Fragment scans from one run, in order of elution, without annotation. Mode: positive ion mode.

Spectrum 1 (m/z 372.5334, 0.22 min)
Mass = 97.030 143.021 144.035 145.051 147.040 153.044 161.031 162.045 173.028 174.046 183.051 184.051 192.057 193.001 193.058 203.043 221.052 245.051
abundance = 9.4 16.0 9.0 10.9 11.7 11.4 18.8 17.8 13.0 12.7 56.1 10.4 100.0 25.9 15.2 22.3 14.7 15.7

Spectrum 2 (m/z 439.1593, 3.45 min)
Mass = 437.235 439.158
abundance = 43.9 100.0

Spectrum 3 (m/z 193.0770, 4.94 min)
Mass = 95.061 96.070 107.049 123.080 184.088
abundance = 61.1 100.0 10.2 64.5 13.7

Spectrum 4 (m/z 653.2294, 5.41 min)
Mass = 124.088 240.104 255.121 272.130 273.134 274.133 303.110 304.118 335.153 425.130 426.133 457.155 458.154 466.190 621.201 653.231
abundance = 4.2 11.0 3.9 100.0 10.9 3.9 37.9 10.6 3.8 21.1 7.7 25.6 7.3 5.1 6.3 24.2

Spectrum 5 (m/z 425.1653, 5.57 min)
Mass = 124.089 186.034 195.105 196.112 197.115 204.045 205.048 224.108 225.113 238.123 239.132 240.139 242.120 254.120 255.090 270.114 271.117 425.166
abundance = 65.1 28.6 54.3 57.4 11.1 71.6 8.8 100.0 16.4 20.3 38.7 28.6 27.6 53.8 32.7 95.6 17.3 48.6

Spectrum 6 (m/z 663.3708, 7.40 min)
Mass = 307.228 413.179 491.260 492.267 663.370
abundance = 5.0 7.7 16.7 5.1 100.0

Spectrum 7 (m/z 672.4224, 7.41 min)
Mass = 184.075 185.078 453.368 529.414 530.412 672.417
abundance = 100.0 6.0 3.6 6.4 4.9 10.1

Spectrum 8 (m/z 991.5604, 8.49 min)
Mass = 681.342 740.351 824.454 863.475 864.487 896.471 897.472 903.508 904.508 905.487 906.494 945.518 946.524 947.520 973.549 974.553 989.545 991.560
abundance = 6.2 6.1 5.8 9.5 7.4 8.4 6.9 6.5 7.1 18.0 8.7 43.7 19.0 5.9 20.8 13.4 9.9 100.0

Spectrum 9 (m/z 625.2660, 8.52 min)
Mass = 477.989 540.006 558.016 622.029 623.032
abundance = 5.1 12.7 4.5 100.0 24.3

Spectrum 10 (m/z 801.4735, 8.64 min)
Mass = 184.074 491.263 550.275 563.284 619.344 633.361 634.367 673.393 674.397 706.390 714.429 715.413 755.432 756.437 783.463 784.468 799.460 801.477
abundance = 19.7 52.6 24.3 28.4 19.8 23.3 17.6 38.9 36.6 25.2 18.4 20.0 57.8 29.9 39.7 18.1 30.3 100.0

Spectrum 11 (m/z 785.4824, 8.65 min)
Mass = 125.006 184.074 185.079 307.230 317.209 335.266 469.284 491.263 492.262 493.271 535.291 536.292 623.425 783.470 785.481
abundance = 0.8 19.1 3.7 1.0 1.2 1.2 1.1 12.8 3.4 0.9 3.2 1.4 0.9 4.1 100.0

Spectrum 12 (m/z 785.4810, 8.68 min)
Mass = 145.102 184.074 185.079 304.266 335.257 491.262 492.260 507.260 508.258 519.297 520.299 529.392 535.289 613.451 783.467 785.480
abundance = 1.8 27.1 4.6 2.3 2.4 9.9 1.5 5.2 2.0 2.5 1.9 1.8 3.1 2.8 48.1 100.0

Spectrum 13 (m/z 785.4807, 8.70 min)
Mass = 184.075 185.080 315.194 335.262 422.308 491.260 492.269 507.257 508.261 519.292 520.294 533.270 782.563 783.465 783.563 785.479
abundance = 36.7 3.5 7.0 4.2 2.6 8.2 2.6 9.8 5.5 6.2 2.6 4.6 2.3 69.5 4.8 100.0

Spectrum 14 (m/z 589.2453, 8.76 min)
Mass = 431.197 459.218 460.230 461.234 485.235 505.228 529.225 530.230 531.234 532.244 533.254 534.259 558.018 561.263 564.242 565.281 587.550 589.245
abundance = 2.7 3.1 6.0 3.8 6.0 6.0 10.3 9.1 4.7 3.1 47.6 7.0 3.7 2.9 2.8 3.3 45.7 100.0

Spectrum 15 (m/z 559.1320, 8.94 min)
Mass = 223.058 225.057 226.048 227.042 283.050 285.011 287.015 299.064 300.061 301.061 355.070 357.073 358.068 559.133
abundance = 5.4 14.8 6.2 5.2 6.8 7.7 5.1 9.4 8.0 13.2 12.7 15.4 5.8 100.0

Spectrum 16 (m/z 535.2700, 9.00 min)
Mass = 507.275 533.373 535.271
abundance = 11.5 4.6 100.0

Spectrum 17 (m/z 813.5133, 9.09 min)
Mass = 184.075 184.952 185.079 186.950 313.280 341.307 342.308 393.293 453.209 519.293 520.299 535.290 536.292 591.496 669.493 778.539 811.490 813.512
abundance = 43.7 5.2 2.1 3.8 3.0 2.7 2.3 1.5 1.9 8.0 3.3 7.2 2.4 4.5 1.5 1.6 2.2 100.0

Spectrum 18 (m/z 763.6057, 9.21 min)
Mass = 184.075 185.079 393.298 394.302 760.587 761.585
abundance = 100.0 6.6 62.4 20.6 10.8 3.8

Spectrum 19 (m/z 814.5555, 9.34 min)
Mass = 184.074 185.077 317.250 335.260 336.261 337.270 373.274 591.496 653.513 654.517 671.524 672.525 814.553
abundance = 100.0 5.6 12.7 9.3 3.8 3.2 6.2 6.5 19.9 7.7 13.4 5.1 3.9

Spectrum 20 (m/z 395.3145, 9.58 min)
Mass = 256.267 338.345 395.315
abundance = 11.0 14.3 100.0

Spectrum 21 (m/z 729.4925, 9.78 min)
Mass = 93.073 107.084 133.103 159.120 184.073 215.181 261.219 277.221 307.226 335.262 336.258 364.360 365.360 451.263 479.298 552.507 589.500 729.495
abundance = 6.1 4.2 4.9 4.3 23.1 4.3 4.2 6.1 12.7 6.6 4.5 100.0 20.4 4.5 4.3 5.9 5.1 18.7

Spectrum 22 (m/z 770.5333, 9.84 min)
Mass = 184.076 239.240 275.203 282.281 289.254 313.275 317.249 318.253 355.263 360.292 373.274 374.278 391.286 491.263 519.291 629.514 630.518 631.521
abundance = 4.6 3.8 5.3 3.3 4.2 5.1 46.8 11.5 10.2 8.4 57.9 16.7 6.8 7.3 3.4 100.0 45.1 10.7

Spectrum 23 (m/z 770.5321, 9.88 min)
Mass = 165.129 184.075 257.191 275.200 313.276 317.248 318.251 355.263 360.291 373.274 374.280 391.287 392.289 491.264 629.514 630.517 631.521
abundance = 3.4 10.5 4.0 5.0 6.4 56.1 12.8 8.8 7.2 72.2 13.2 5.5 3.5 5.9 100.0 49.4 10.9

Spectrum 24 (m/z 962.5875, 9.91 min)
Mass = 681.344 682.349 683.361 684.365 799.535 962.589
abundance = 7.9 1.9 6.3 1.8 1.4 100.0

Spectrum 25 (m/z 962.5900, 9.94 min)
Mass = 589.521 659.598 681.347 682.339 683.353 799.529 959.564 960.572 962.586
abundance = 4.2 4.0 7.8 4.0 9.7 3.3 19.2 13.9 100.0

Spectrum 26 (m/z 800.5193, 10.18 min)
Mass = 86.098 146.982 164.993 184.074 463.222 519.294 520.293 595.471 596.476 617.453 618.456 619.461 741.447 742.451 743.452 797.517 798.521 800.519
abundance = 5.4 84.7 5.1 23.1 7.6 15.4 5.0 33.9 12.5 100.0 39.2 8.4 73.6 37.7 8.4 71.7 35.8 97.3

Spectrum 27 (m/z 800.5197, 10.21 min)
Mass = 86.099 121.101 146.983 164.993 184.075 463.222 500.316 595.472 596.474 617.452 618.460 619.463 741.444 742.449 743.455 797.518 798.522 800.518
abundance = 7.8 3.6 100.0 3.4 31.5 9.1 3.7 36.2 12.9 95.2 29.8 9.5 67.8 35.9 7.6 18.3 13.3 89.3

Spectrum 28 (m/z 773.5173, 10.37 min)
Mass = 184.074 493.279 773.518
abundance = 100.0 5.6 57.7

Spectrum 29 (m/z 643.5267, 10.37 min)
Mass = 640.445 640.947 641.448 641.944 643.529
abundance = 100.0 99.1 47.2 13.8 10.9

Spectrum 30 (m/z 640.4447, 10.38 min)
Mass = 173.155 283.263 311.293 638.602 640.445
abundance = 2.2 4.3 6.5 2.1 100.0

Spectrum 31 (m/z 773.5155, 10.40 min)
Mass = 184.074 773.518
abundance = 100.0 22.3

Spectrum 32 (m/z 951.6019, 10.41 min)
Mass = 184.076 261.226 327.290 328.295 335.257 336.266 588.509 673.378 674.380 681.345 682.351 789.551 951.601
abundance = 0.9 0.6 0.8 1.8 0.9 1.0 0.5 1.6 0.7 3.4 0.9 0.6 100.0

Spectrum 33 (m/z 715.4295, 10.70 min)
Mass = 95.088 120.965 261.220 437.203 455.213 595.469 596.476 597.477 617.455 618.460 619.459 715.431
abundance = 5.1 15.6 7.5 6.1 5.3 65.1 26.6 7.4 100.0 43.4 15.0 45.8

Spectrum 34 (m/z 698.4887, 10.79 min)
Mass = 109.102 311.295 375.111 421.158 559.467 560.473 575.506 597.488 599.502 698.487
abundance = 2.8 2.8 2.9 2.4 7.3 2.9 5.3 4.2 3.6 100.0

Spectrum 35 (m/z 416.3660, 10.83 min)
Mass = 122.073 123.083 150.068 151.076 152.081 163.077 177.092 191.108 192.110 205.124 416.365
abundance = 4.4 3.4 18.7 100.0 12.6 3.0 6.8 18.4 4.6 4.9 22.9

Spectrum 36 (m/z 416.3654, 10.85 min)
Mass = 149.096 150.069 151.077 152.082 191.106 414.320 416.365
abundance = 5.7 23.8 100.0 6.1 13.8 7.7 19.2

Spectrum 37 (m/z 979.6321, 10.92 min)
Mass = 306.280 601.233 681.340 979.630
abundance = 6.2 5.8 2.9 100.0

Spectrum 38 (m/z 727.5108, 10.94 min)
Mass = 148.997 585.489 586.490 599.501 603.537 685.434 725.560 727.509
abundance = 4.0 11.8 5.4 5.6 5.3 3.5 3.8 100.0

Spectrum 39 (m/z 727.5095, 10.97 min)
Mass = 148.997 313.271 585.489 586.496 598.495 603.536 604.539 685.436 725.513 727.508
abundance = 5.2 3.2 8.1 4.3 2.4 3.4 2.7 2.4 4.5 100.0

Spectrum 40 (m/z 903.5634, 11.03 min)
Mass = 503.245 537.250 538.258 539.260 565.246 566.249 581.278 605.239 606.247 607.251 623.251 624.255 625.263 626.269 885.555 886.555 901.550 903.561
abundance = 9.9 15.4 28.1 8.6 24.5 10.9 8.2 7.7 7.4 18.2 7.9 13.1 77.0 33.5 18.5 12.0 6.9 100.0

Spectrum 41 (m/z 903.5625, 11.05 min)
Mass = 503.243 521.254 537.249 538.258 539.260 565.245 566.250 581.280 606.246 607.254 623.250 624.255 625.266 626.269 627.270 885.553 886.554 903.562
abundance = 8.6 6.7 16.0 31.4 10.2 26.1 11.9 8.1 7.3 17.2 6.2 8.6 88.4 30.0 7.1 18.8 12.5 100.0

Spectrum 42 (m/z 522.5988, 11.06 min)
Mass = 270.315 522.597
abundance = 3.2 100.0

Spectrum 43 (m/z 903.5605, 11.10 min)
Mass = 503.247 521.256 537.251 538.258 539.262 565.244 566.249 581.276 607.254 608.259 624.257 625.266 626.268 627.272 885.552 886.554 887.558 903.563
abundance = 9.0 6.2 13.3 26.5 9.0 26.1 10.4 8.1 13.0 5.6 8.7 80.0 33.9 8.7 20.6 12.5 3.9 100.0

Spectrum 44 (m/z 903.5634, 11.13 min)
Mass = 503.244 521.254 537.251 538.258 539.262 565.245 566.249 581.277 607.255 608.258 624.256 625.265 626.268 627.273 885.552 886.555 887.560 903.562
abundance = 9.1 6.9 16.6 30.5 9.0 28.4 12.1 8.4 13.9 5.8 8.8 88.9 35.1 8.2 21.0 14.1 4.0 100.0

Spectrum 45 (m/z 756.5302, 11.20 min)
Mass = 164.014 173.155 184.072 637.480 756.529
abundance = 2.6 2.6 5.8 3.0 100.0

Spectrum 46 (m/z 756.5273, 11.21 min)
Mass = 173.154 184.074 756.528
abundance = 2.8 4.9 100.0

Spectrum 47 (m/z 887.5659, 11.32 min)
Mass = 531.240 532.242 548.243 549.250 559.234 560.237 591.260 592.263 593.265 608.263 609.270 610.274 611.276 869.555 870.560 887.567
abundance = 10.0 3.8 3.5 9.2 8.7 3.2 100.0 42.1 8.9 17.9 55.1 20.3 4.7 12.5 9.0 34.9

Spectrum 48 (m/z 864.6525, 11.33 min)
Mass = 583.252 591.260 592.262 605.237 639.486 861.470 862.481 864.653
abundance = 0.7 8.2 1.5 0.7 0.6 5.2 2.5 100.0

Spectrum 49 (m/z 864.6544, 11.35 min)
Mass = 583.252 591.262 591.327 592.264 639.495 861.480 862.416 862.480 862.582 864.652
abundance = 0.9 11.7 0.9 2.9 2.2 9.2 0.9 7.2 1.1 100.0

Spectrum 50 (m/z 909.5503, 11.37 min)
Mass = 511.243 537.229 538.228 539.236 555.234 556.242 581.217 582.221 587.264 588.270 599.232 613.240 614.248 631.252 632.254 633.264 909.548
abundance = 5.2 28.6 8.5 3.9 23.7 9.6 19.0 6.1 17.2 4.4 3.2 24.7 6.3 100.0 40.8 7.8 91.1

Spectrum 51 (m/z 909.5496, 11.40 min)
Mass = 537.227 538.231 555.235 556.247 581.213 582.214 587.265 588.270 613.243 614.243 631.254 632.255 633.260 909.550
abundance = 20.5 7.6 19.8 4.2 11.6 4.3 14.5 3.2 14.8 6.7 100.0 46.5 9.3 95.0

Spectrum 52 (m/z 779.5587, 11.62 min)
Mass = 184.074 185.077 497.310 523.327 779.561
abundance = 100.0 5.1 9.0 4.6 57.3

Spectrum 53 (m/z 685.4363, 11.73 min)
Mass = 684.593 685.437 685.553
abundance = 1.3 100.0 1.2

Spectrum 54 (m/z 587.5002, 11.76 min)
Mass = 305.253 585.475 587.501
abundance = 6.9 7.4 100.0

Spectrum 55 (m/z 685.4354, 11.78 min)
Mass = 685.436
abundance = 100.0

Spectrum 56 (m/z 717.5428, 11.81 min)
Mass = 439.216 495.273 551.328 595.474 597.490 598.494 607.395 619.470 620.472 621.479 663.453 714.546 715.554 717.542
abundance = 0.9 2.0 3.2 1.2 4.2 2.4 1.6 6.4 2.1 1.0 2.0 0.9 1.4 100.0

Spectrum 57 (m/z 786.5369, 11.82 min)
Mass = 123.092 124.088 125.085 127.084 495.262 551.322 607.389 663.455 717.546 718.561
abundance = 6.7 100.0 25.5 6.7 5.4 6.6 7.7 10.0 14.4 6.6

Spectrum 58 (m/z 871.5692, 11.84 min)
Mass = 549.287 550.289 551.295 593.276 594.277 871.573
abundance = 100.0 39.0 6.1 7.7 4.0 55.7

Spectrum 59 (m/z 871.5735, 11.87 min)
Mass = 533.257 549.286 550.291 551.293 592.268 593.278 594.281 871.573
abundance = 4.5 100.0 39.2 7.0 4.9 13.6 5.2 67.6

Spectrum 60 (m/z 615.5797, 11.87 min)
Mass = 615.580
abundance = 100.0

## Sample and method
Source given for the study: food metagenome
MS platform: maXis
Material: food and beverage
Method: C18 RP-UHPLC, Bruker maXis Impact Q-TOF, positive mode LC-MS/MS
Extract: ethanol
Title: Global Foodomics dataset 3500
Accession: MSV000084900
